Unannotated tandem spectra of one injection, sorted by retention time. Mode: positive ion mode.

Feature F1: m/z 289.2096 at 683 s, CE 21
130.087/11 100.926/15 88.112/100.

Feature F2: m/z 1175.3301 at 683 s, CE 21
1086.583/45 1078.170/41 931.896/40 926.205/38 828.604/37 675.230/40 640.731/45 445.115/51 429.087/38 395.244/38 371.099/42 358.063/36 355.070/100.

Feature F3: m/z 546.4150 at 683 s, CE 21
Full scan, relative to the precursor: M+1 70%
512.765/69 187.991/54 160.046/56 156.139/100 72.906/52.

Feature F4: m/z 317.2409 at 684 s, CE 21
313.388/9 282.772/10 235.752/8 230.816/9 165.902/9 102.128/100 74.969/9 65.896/9.

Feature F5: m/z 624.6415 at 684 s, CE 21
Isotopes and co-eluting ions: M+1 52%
545.284/17 538.538/16 514.263/24 513.255/52 457.194/21 442.029/17 368.132/19 241.872/16 197.979/20 103.030/18 102.975/16 100.896/16 89.115/20 88.112/100 67.046/18.

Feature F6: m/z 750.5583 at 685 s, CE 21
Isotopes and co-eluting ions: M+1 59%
750.558/61 88.112/100.

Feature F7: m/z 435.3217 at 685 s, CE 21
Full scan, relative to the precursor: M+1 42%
435.325/100 355.749/34 291.183/31 128.135/30.

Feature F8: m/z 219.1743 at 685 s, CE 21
219.174/100 89.535/2 81.560/2 81.251/2 73.692/2 56.152/2 52.537/2.

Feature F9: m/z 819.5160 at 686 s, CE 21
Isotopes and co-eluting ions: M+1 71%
684.467/19 549.484/26 306.237/18 203.085/100 156.175/32 95.958/20.

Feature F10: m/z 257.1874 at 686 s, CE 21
257.188/100 196.004/2 195.013/3 131.839/1 125.828/1 97.857/1 62.095/1 50.987/1.

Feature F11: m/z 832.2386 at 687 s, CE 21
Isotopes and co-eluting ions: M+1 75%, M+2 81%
733.729/17 625.117/20 398.109/19 356.071/37 355.071/100 351.068/16 299.062/24 281.051/22 273.918/16 170.154/17 111.088/15.

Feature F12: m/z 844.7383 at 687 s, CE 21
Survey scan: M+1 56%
844.739/100 575.503/14 523.473/22 389.929/8 371.719/8 289.715/7 270.247/7 184.074/9 146.932/8 92.028/7 89.937/8.

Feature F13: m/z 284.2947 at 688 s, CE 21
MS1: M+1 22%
284.294/100 284.056/1.

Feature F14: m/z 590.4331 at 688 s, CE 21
252.102/22 205.029/23 172.805/20 126.085/19 102.128/100 97.017/19 82.946/18.

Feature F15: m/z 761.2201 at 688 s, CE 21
761.221/78 531.573/8 300.062/9 299.064/8 223.088/6 193.091/7 185.076/10 184.073/100 178.227/6 158.964/14 154.976/7.

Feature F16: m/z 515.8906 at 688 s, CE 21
479.384/50 158.964/59 107.967/67 102.128/100.

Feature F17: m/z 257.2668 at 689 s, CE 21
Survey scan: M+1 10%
257.267/100 235.754/1 234.907/1 203.085/4 195.013/2 194.010/1.

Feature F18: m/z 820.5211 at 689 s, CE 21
577.518/7 575.503/40 549.487/100 547.472/39 523.472/7 521.456/34 339.289/5 313.274/3 237.221/7 219.211/6 203.085/12 149.133/3 111.117/4 109.101/3 97.101/4 95.086/4.

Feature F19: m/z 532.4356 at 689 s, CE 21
351.948/32 295.021/31 287.274/29 232.991/32 209.847/30 203.070/27 142.123/100 98.853/30.

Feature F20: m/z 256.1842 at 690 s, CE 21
256.184/100 194.009/5 88.076/1.

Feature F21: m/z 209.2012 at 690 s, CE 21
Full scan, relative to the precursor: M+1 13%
209.201/100 167.034/1 149.023/4.

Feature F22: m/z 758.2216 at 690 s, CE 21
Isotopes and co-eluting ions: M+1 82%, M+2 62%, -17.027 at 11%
758.221/100 657.244/2 503.107/12 429.089/13 415.038/12 359.027/15 355.070/12 341.018/4 299.062/28 281.051/16 239.095/3 225.043/3 221.084/6 202.090/4 184.073/8 167.055/4 149.045/8 88.112/4.

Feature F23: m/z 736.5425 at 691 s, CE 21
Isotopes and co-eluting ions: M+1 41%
736.542/100 663.452/17 622.979/3 607.390/12 551.328/10 495.263/4 389.313/3 226.944/2.

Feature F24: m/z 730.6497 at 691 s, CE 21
498.364/74 452.016/70 411.740/75 316.711/66 184.074/100 169.016/61 135.835/70 93.023/71.

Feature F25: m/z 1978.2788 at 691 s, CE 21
1248.138/81 1018.327/100 657.547/88 496.510/88 434.450/93 421.036/84 405.959/97 373.848/91 309.648/92 292.368/83 260.335/81 225.141/94.

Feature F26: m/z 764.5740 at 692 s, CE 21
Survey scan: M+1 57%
764.574/36 102.128/100.

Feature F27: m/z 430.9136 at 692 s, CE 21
430.914/13 311.292/3 158.964/100 98.984/5 81.882/3 64.977/12 60.081/8.

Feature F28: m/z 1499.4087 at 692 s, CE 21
1483.379/15 503.107/14 430.087/15 429.089/39 415.036/15 359.027/42 357.067/19 356.070/30 355.070/100 341.018/26 299.061/55 295.103/14 285.009/14 281.051/44 239.095/45 225.043/49 222.085/14 221.084/85.

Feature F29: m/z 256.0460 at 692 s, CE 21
256.046/100 194.009/60 125.107/10 88.076/8.

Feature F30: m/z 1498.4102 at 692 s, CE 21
1498.410/100 1481.372/3 503.107/3 429.089/15 415.037/7 400.983/3 369.122/2 359.029/10 355.070/28 344.976/3 341.017/8 299.062/17 295.103/5 285.009/4 281.051/11 239.095/11 225.043/14 221.084/19.

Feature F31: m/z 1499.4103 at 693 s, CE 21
1486.395/33 431.086/36 430.087/18 429.087/39 415.036/17 360.028/22 357.067/45 356.070/61 355.069/77 301.060/25 299.062/61 282.052/21 281.050/28 239.094/36 225.043/50 222.084/19 221.084/100 202.066/23.

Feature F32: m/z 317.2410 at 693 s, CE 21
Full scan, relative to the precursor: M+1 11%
187.174/11 103.942/9 102.128/100 53.082/8.

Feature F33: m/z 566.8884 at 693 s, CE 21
432.954/20 432.480/22 411.496/22 368.692/19 328.339/34 311.314/62 310.330/32 310.309/28 300.308/27 299.306/27 283.283/28 282.721/22 282.279/58 281.295/23 158.964/100 61.948/23.

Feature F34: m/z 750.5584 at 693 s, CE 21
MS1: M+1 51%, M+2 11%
750.558/55 88.112/100.

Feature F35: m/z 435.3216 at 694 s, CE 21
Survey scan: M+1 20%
435.326/100 327.367/25 168.817/27 161.894/23 139.866/22.

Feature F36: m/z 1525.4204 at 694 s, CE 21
1407.988/91 1211.324/87 1111.304/100 1011.170/78 941.551/89 681.796/75 669.533/85 591.117/78 357.238/77 252.567/82.

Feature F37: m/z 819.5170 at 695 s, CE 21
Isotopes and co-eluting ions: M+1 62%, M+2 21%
792.570/60 743.067/62 704.774/59 429.240/100 235.814/55 200.985/64 156.175/92 145.959/85 125.909/55 96.135/55.

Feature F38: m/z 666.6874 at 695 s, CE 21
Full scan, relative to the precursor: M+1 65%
666.687/21 610.399/11 565.564/12 554.338/8 498.276/5 451.307/5 361.909/6 313.253/5 236.247/6 120.833/5 102.128/100 92.915/5.

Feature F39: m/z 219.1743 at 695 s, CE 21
219.174/100 202.066/4 177.127/2 177.091/2.

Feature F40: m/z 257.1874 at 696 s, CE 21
257.187/100 195.013/3 154.080/1 135.956/1 130.076/1.

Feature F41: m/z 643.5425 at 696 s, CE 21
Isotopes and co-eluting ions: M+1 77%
643.542/100 615.753/1 519.236/1 466.270/1 464.964/1 459.511/1 369.352/2 345.978/1 319.898/1 275.198/12 253.892/1 203.085/5 202.066/2.

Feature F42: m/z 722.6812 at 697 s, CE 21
689.878/7 664.454/9 663.453/100 608.393/16 607.390/90 551.327/57 495.266/24 411.789/6 205.950/7 149.814/6 128.855/6 102.128/64.

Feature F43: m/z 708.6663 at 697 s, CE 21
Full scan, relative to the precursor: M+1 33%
607.391/34 128.967/30 88.112/100.

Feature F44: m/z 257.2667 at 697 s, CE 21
257.267/100 196.005/1 195.013/1 184.055/1 130.949/1 60.041/1.

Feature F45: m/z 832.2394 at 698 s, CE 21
832.240/100 567.086/6 503.101/9 415.037/13 359.029/7 355.070/59 341.018/7 299.062/19 281.050/11 239.095/10 221.085/13 219.752/6 176.073/6 158.964/9 149.045/8 121.160/5 97.974/6.

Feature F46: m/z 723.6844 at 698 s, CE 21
664.456/100 608.394/90 607.393/29 552.331/41 327.108/16 301.060/15 185.156/17 160.958/13 102.128/36.

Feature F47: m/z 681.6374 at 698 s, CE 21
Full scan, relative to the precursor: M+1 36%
359.090/64 211.252/54 155.931/63 110.115/58 96.081/60 88.112/100 72.015/54.

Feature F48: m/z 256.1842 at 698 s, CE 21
256.184/100 194.009/6 125.107/1 88.076/1.

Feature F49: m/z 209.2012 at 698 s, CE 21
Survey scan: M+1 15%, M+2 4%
209.201/100 167.034/1 149.023/4 135.080/1.

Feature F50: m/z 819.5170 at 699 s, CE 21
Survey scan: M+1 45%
551.502/100 549.484/36 547.472/69 413.267/19 333.720/15 275.255/15 203.980/14 158.964/15 156.175/19 151.106/14 108.000/16 91.043/13.

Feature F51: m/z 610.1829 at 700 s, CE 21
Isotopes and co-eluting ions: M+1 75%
610.183/100 575.606/9 537.536/20 355.070/69 299.062/13 281.050/10 221.085/9 211.044/10 140.141/8 92.998/9 88.916/9 87.876/10 74.953/11.

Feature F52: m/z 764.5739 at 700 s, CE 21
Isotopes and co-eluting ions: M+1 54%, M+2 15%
764.575/38 102.128/100.

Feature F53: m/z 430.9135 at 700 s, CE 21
430.918/13 294.939/4 283.911/3 203.085/15 158.964/100 64.977/13 60.081/11.

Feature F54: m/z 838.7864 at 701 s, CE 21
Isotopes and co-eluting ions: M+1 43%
838.786/100 497.858/4 492.951/4 480.803/4 430.914/6 320.977/4 306.126/5 158.964/15 90.936/4.

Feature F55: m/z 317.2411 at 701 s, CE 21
310.999/13 187.931/13 126.020/12 102.128/100 91.116/13 57.949/11.

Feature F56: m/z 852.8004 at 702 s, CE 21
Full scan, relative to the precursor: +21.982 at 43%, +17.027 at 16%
852.802/100 608.101/8 562.990/8 483.201/9 395.017/7 374.226/7 317.693/7 114.126/8.

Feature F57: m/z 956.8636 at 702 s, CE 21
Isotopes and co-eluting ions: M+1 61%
956.871/51 907.713/7 903.289/7 642.986/7 413.265/8 264.864/7 245.198/7 184.074/12 158.132/7 102.128/100.

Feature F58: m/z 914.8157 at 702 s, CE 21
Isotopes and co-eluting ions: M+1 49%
914.821/100 798.731/13 590.245/10 543.684/9 356.934/10 202.090/16 164.137/10 111.110/11.

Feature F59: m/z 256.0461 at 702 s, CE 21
256.046/100 194.009/61 125.107/7 88.076/8.

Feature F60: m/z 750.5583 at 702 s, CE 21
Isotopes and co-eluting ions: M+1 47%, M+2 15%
750.558/56 88.112/100.

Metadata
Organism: Homo sapiens; human cytomegalovirus
Acquired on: Thermo Orbitrap Exploris 240
Treatment: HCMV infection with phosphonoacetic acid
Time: 72 hours post infection
Method: positive mode, reversed phase C18
Material: cultured primary fibroblast cells
Strain: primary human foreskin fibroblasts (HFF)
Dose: 100 ug/mL
Title: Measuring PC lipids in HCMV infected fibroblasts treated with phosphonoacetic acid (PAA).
